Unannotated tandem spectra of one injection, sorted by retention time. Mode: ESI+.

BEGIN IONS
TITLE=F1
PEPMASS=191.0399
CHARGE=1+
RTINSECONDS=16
191.0399 100
173.0294 24
62.9820 4
58.0654 1
84.0805 1
80.9478 1
174.0323 1
174.0134 1
END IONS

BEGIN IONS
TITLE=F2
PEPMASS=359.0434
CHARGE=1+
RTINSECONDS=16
359.0432 100
269.0477 58
199.9901 21
287.0582 17
204.0240 15
301.0375 14
62.9820 11
255.0323 9
132.0029 9
257.0480 8
315.0533 6
138.0522 5
134.0185 5
146.0185 5
160.0340 4
226.0059 4
189.0606 3
96.9215 3
271.0634 2
175.0454 2
283.0276 2
243.0322 2
270.0509 2
178.0085 2
341.0327 1
313.0356 1
98.9186 1
END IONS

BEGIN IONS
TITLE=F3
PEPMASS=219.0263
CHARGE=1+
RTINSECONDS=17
82.9449 100
159.0504 27
90.9765 26
177.0607 23
85.0283 15
98.9750 13
116.9857 10
134.9961 9
62.9820 7
80.9478 5
195.0209 5
172.9522 5
130.1226 4
86.0964 2
204.0271 2
162.0500 2
130.0493 2
116.0706 2
END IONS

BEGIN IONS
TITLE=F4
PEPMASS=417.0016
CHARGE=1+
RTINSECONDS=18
381.0249 100
199.9904 35
323.0194 11
359.0446 10
96.9216 8
255.0324 8
80.9479 7
337.0347 7
62.9820 6
191.0401 6
382.0268 5
269.0479 3
112.8955 3
300.9404 3
353.0327 2
204.0228 2
180.9038 2
END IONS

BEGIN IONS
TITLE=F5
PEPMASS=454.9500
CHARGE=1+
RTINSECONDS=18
396.9900 100
80.9479 45
418.9806 30
96.9217 14
454.9464 7
408.9855 6
381.0217 3
82.9450 3
397.9921 2
199.9910 2
END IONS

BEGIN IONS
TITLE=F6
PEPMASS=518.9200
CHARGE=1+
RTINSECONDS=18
403.0069 100
460.9635 18
80.9480 13
404.0101 4
96.9218 4
112.8955 4
480.2646 3
195.2171 2
184.9809 2
267.8026 2
END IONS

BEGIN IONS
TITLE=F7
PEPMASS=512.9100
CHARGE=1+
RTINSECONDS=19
396.9909 100
454.9491 58
80.9479 45
381.0238 20
96.9217 20
299.2032 6
447.8503 6
391.1711 6
377.9635 5
218.9206 5
63.9349 5
188.9659 5
END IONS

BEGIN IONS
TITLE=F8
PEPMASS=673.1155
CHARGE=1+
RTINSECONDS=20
337.0612 100
315.0789 75
381.0255 35
199.9899 10
204.0238 7
338.0639 6
279.0557 3
203.0750 2
132.0035 2
380.9791 2
END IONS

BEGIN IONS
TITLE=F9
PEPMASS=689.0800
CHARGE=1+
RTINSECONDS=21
315.0790 100
353.0346 13
396.9912 11
182.0422 4
316.0833 4
END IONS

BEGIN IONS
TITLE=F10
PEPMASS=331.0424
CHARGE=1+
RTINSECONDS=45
287.0546 100
243.0646 77
225.0547 73
56.9652 43
269.0439 40
305.0644 35
199.0752 21
164.0227 13
261.0753 13
217.0860 12
125.1073 10
181.0643 6
144.0332 6
288.0583 5
128.0016 5
225.0341 5
251.0332 4
146.0121 4
182.0347 4
72.9598 4
201.0558 4
130.0172 4
231.0646 3
183.0448 3
259.0597 3
266.1219 3
160.0278 3
245.0444 3
197.0596 3
200.0227 3
162.0072 2
END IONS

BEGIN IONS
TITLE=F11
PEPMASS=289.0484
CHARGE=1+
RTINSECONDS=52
261.0541 100
279.0649 37
192.0334 21
217.0641 8
215.0477 6
56.9653 5
END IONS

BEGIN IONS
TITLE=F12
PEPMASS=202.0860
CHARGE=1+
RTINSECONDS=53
184.0751 100
202.0865 41
156.0803 16
157.0750 9
107.9507 3
END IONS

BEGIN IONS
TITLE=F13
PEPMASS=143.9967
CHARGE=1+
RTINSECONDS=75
84.9597 100
120.0234 51
122.0191 44
102.9701 23
97.0074 18
120.9807 11
78.9971 3
56.9651 3
102.0122 3
END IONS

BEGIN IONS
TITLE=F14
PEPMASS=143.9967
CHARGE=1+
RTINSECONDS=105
84.9596 100
120.0233 56
122.0190 43
102.9701 21
97.0075 20
120.9805 11
56.9652 3
102.0127 3
END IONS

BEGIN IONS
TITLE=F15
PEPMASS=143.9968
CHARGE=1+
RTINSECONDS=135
84.9597 100
120.0235 81
122.0191 71
97.0075 30
102.9702 26
120.9807 15
102.0130 5
78.9971 5
END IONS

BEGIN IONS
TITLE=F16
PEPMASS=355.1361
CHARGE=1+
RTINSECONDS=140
355.1359 100
190.1224 30
211.0050 6
303.8944 5
134.8917 4
END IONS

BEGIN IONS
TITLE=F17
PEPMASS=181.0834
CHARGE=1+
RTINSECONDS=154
56.9652 100
116.9720 75
116.0019 38
97.9912 32
134.0123 31
140.0677 24
140.9509 20
139.9888 13
181.0837 9
135.0073 8
98.9611 6
91.0789 5
74.0967 5
105.0961 4
END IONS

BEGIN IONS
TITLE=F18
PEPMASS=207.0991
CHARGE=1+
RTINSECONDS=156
84.9596 100
207.0987 42
143.9964 35
102.9702 23
120.9801 7
125.9859 6
189.1261 4
70.8997 3
56.9697 2
END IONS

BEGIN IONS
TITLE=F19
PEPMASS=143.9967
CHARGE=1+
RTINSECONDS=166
84.9596 100
122.0190 96
120.0234 96
97.0075 37
102.9701 29
120.9808 12
79.0180 11
78.9970 7
88.0230 7
102.0128 6
60.9580 5
56.9653 2
END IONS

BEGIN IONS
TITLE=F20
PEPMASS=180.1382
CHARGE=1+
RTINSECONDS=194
56.9652 100
116.0018 43
97.9913 38
180.1382 26
134.0124 24
116.9718 12
139.9876 4
152.0232 2
140.0678 2
END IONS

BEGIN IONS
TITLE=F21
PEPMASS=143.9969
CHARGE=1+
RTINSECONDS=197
84.9597 100
122.0191 95
120.0235 81
97.0075 38
102.9701 31
79.0180 15
120.9808 12
88.0232 10
60.9581 7
102.0129 7
56.9651 3
78.9970 3
134.0121 2
END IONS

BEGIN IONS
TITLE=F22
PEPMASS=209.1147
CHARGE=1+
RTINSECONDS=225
84.9597 100
209.1145 42
102.9700 31
149.0591 14
143.9966 12
81.0701 6
56.9870 5
99.8502 5
END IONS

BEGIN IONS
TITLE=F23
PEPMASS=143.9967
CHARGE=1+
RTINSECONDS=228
122.0190 100
84.9597 90
120.0235 64
97.0074 26
102.9701 25
79.0179 21
88.0230 19
120.9809 13
60.9580 8
121.9659 6
102.0128 5
78.9973 5
56.9652 3
134.0123 2
END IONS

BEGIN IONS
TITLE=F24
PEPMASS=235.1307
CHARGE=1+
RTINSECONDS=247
235.1306 100
189.0432 27
171.0330 10
151.0752 10
168.0855 6
84.9811 5
77.1005 5
93.1124 5
62.9439 5
74.0444 5
END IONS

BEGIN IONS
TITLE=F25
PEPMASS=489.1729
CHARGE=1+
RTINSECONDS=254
443.1399 100
425.1292 51
172.9422 24
190.9529 23
327.1623 11
407.1190 10
345.1732 10
444.1410 7
END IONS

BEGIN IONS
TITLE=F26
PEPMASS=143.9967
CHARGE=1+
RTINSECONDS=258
122.0191 100
84.9597 84
120.0235 49
79.0180 35
88.0231 30
102.9702 22
97.0076 19
121.9661 14
60.9581 12
120.9808 12
134.0124 6
56.9652 5
70.0128 3
END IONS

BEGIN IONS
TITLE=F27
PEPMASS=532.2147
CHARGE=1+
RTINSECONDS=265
445.1567 100
172.9426 93
195.9580 91
190.9529 90
213.9689 78
427.1449 43
154.9323 13
486.1804 13
56.9650 9
346.7678 9
408.8314 8
95.8874 7
59.8864 6
END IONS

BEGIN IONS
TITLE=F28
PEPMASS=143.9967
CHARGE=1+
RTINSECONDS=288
121.9660 100
122.0190 91
84.9596 69
79.0179 58
88.0231 45
120.0234 38
62.9293 23
102.9702 20
97.0075 18
60.9580 15
103.9552 14
56.9652 11
120.9648 10
120.9806 8
70.0129 3
61.9282 3
104.0082 2
116.0008 2
END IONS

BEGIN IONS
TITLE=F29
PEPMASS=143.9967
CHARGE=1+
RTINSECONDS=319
121.9659 100
79.0179 85
122.0191 67
84.9596 61
88.0231 60
120.0232 26
102.9702 17
62.9293 16
97.0075 13
56.9652 13
70.0128 11
103.9554 11
60.9580 11
120.9648 8
120.9806 4
98.0964 3
97.0282 3
90.0197 2
END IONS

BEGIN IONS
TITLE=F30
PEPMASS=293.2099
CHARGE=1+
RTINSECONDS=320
160.0603 100
132.0654 55
293.2088 13
275.2024 10
END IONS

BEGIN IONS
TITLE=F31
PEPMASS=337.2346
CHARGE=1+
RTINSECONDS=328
337.2326 100
107.3001 5
77.1575 5
54.1515 4
END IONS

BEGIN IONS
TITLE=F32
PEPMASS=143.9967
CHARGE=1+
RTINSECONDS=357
79.0179 100
88.0231 74
121.9659 72
84.9596 43
122.0190 30
56.9652 14
62.9294 13
70.0129 11
60.9579 10
120.0235 10
102.9701 7
120.9646 6
103.9553 3
97.0076 3
81.0143 2
89.0207 2
END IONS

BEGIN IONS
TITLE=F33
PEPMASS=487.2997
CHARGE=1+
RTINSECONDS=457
375.1712 100
319.1090 56
263.0461 42
57.0703 37
451.3010 26
431.2333 20
376.1743 7
264.0503 3
320.1149 3
END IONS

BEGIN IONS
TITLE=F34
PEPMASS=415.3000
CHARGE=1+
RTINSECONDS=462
376.3192 100
377.3214 53
119.0852 27
80.9477 7
398.4398 6
173.8583 6
148.1453 5
END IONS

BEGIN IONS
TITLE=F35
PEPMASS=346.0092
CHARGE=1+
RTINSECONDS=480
112.0994 100
302.0178 27
70.0653 24
116.9506 9
132.9457 8
71.9295 7
243.0059 6
321.3912 6
230.0002 5
173.9827 4
END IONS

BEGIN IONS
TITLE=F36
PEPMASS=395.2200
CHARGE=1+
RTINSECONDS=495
331.1767 100
189.0054 75
174.9898 75
349.1881 66
173.0108 65
116.9720 37
313.1663 36
158.9946 35
177.0055 33
203.0207 29
116.9841 28
330.1801 26
187.0265 26
130.9999 24
185.0104 24
145.0156 21
209.0833 21
199.0261 21
170.9948 21
167.0365 16
348.1905 11
195.0674 10
157.0158 10
181.0514 9
191.0213 9
213.0428 8
367.2000 7
142.9998 7
279.1084 6
95.0854 6
358.0264 6
310.1493 5
217.0368 5
172.1947 4
64.9782 4
END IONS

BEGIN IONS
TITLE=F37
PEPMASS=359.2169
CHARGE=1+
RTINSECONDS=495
359.2169 100
301.2083 12
143.4903 6
84.6974 6
296.6253 6
225.3181 5
148.3904 5
56.2559 4
66.6765 4
56.2724 4
56.5606 4
52.6125 4
80.2228 4
57.0838 4
60.1900 4
50.6859 4
54.7295 4
END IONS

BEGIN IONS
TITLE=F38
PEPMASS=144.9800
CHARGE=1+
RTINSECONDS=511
121.9660 100
62.9294 23
103.9555 12
144.9821 4
120.9649 3
END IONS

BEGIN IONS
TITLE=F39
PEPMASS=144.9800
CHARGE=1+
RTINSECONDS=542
121.9660 100
62.9294 19
103.9555 12
120.9648 6
144.9819 4
END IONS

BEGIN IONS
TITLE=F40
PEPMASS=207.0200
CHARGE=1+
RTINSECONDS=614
115.9640 100
133.9745 39
184.0016 10
165.9907 8
156.9901 3
116.9719 3
END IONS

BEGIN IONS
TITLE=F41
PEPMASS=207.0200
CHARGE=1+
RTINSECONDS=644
115.9639 100
133.9744 39
184.0012 10
116.9718 7
165.9905 5
156.9903 4
END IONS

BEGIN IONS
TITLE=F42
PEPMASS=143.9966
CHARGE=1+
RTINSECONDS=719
79.0179 100
88.0231 62
121.9659 54
84.9597 51
122.0190 22
120.9648 15
56.9652 14
102.9701 14
70.0127 13
60.9580 9
62.9293 8
120.0234 8
120.9803 7
103.9553 5
97.0076 4
61.9280 3
97.0285 3
98.0961 3
90.0195 2
81.0143 2
END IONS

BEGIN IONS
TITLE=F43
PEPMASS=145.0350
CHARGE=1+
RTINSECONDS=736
122.0190 100
121.9660 21
84.9597 16
97.0074 9
62.9294 4
102.9701 4
99.0440 3
103.9551 2
120.9809 2
END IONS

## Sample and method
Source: Homo sapiens
Instrument: Q Exactive
Preparation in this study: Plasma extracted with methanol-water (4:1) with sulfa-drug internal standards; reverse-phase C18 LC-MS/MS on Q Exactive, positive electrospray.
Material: blood plasma
Time: Visit1
Clinical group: healthy baseline
Method: C18 positive mode Q Exactive
Sampling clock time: 8:05
Extract: methanol-water (4:1)
Study: ONR Primary - Human-Plasma
